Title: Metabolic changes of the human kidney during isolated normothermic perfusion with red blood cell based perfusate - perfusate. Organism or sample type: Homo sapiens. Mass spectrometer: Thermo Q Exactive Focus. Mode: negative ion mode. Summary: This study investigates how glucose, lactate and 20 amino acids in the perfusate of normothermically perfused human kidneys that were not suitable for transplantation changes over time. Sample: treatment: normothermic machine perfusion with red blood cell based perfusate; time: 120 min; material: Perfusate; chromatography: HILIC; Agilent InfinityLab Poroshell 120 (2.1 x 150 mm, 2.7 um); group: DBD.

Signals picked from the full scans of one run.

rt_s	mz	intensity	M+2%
799	174.895	2.6e5	-
799	256.947	5.3e4	-
799	156.893	3.9e4	-
799	175.020	2.3e5	-
799	141.063	5.4e4	-
799	119.070	3.9e4	-
799	191.055	3.2e4	-
799	172.088	3.0e4	-
799	125.900	4.0e4	-
800	193.026	4.6e4	-
800	140.971	5.8e4	-
800	91.031	4.8e4	-
800	174.894	2.8e5	-
800	111.009	5.9e4	-
801	200.953	1.1e5	-
801	332.909	9.8e4	-
801	407.838	3.0e4	-
801	109.040	1.2e5	-
803	125.900	4.1e4	-
803	91.031	3.4e4	-
803	84.009	5.3e4	-
803	156.894	3.5e4	-
805	174.895	2.6e5	-
805	76.979	3.1e4	-
805	74.033	4.3e4	-
806	352.924	1.9e5	-
806	123.021	9.9e4	-
806	174.907	6.0e4	-
806	256.938	4.3e4	-
806	195.906	3.8e4	-
806	185.154	3.2e4	-
806	80.012	6.5e4	-
806	140.986	4.4e4	-
807	78.958	2.6e5	-
807	91.031	3.9e4	-
807	175.020	2.5e5	-
807	156.893	3.8e4	-
808	125.900	3.5e4	-
808	276.886	3.3e4	-
808	175.004	4.1e4	-
809	167.057	1.1e5	-
809	96.977	7.1e4	-
809	196.915	6.7e4	-
809	724.827	3.1e4	-
810	91.031	4.3e4	-
810	125.900	4.1e4	-
810	78.958	2.6e5	-
810	193.026	3.8e4	-
812	175.020	2.3e5	-
812	463.044	1.4e5	-
812	76.979	3.1e4	-
813	76.970	5.8e4	-
813	125.900	5.1e4	-
814	91.031	4.0e4	-
814	134.894	5.1e4	-
815	444.032	2.5e5	-
815	351.923	2.1e5	-
815	464.036	1.5e5	-
815	84.009	4.7e4	-
815	201.026	6.8e4	-
816	175.017	2.6e5	-
816	131.071	5.6e4	-
816	141.062	4.6e4	-
816	145.077	3.3e4	-
816	201.412	4.7e4	-
817	91.031	3.6e4	-
817	96.977	6.7e4	-
817	199.957	4.1e4	-
818	76.979	3.1e4	-
819	115.007	2.4e5	-
819	172.088	3.7e4	-
819	175.020	2.2e5	-
819	80.975	1.9e5	-
819	125.900	4.0e4	-
820	174.895	2.6e5	-
820	76.970	6.0e4	-
820	272.887	1.3e5	-
820	445.034	4.3e4	-
822	175.005	4.7e4	-
822	193.026	4.2e4	-
822	91.031	3.6e4	-
822	174.012	6.1e4	-
822	140.972	4.1e4	-
823	115.007	2.7e5	-
823	78.958	2.5e5	-
823	125.900	4.7e4	-
823	174.908	4.5e4	-
823	119.070	4.3e4	-
824	96.977	7.0e4	-
825	125.900	3.5e4	-
825	111.009	5.7e4	-
826	78.958	2.5e5	-
826	193.026	3.3e4	-
827	96.977	6.6e4	-
828	76.970	6.3e4	-
828	91.031	4.3e4	-
829	125.900	4.9e4	-
830	91.031	4.0e4	-
830	221.066	3.2e4	-
830	156.895	3.2e4	-
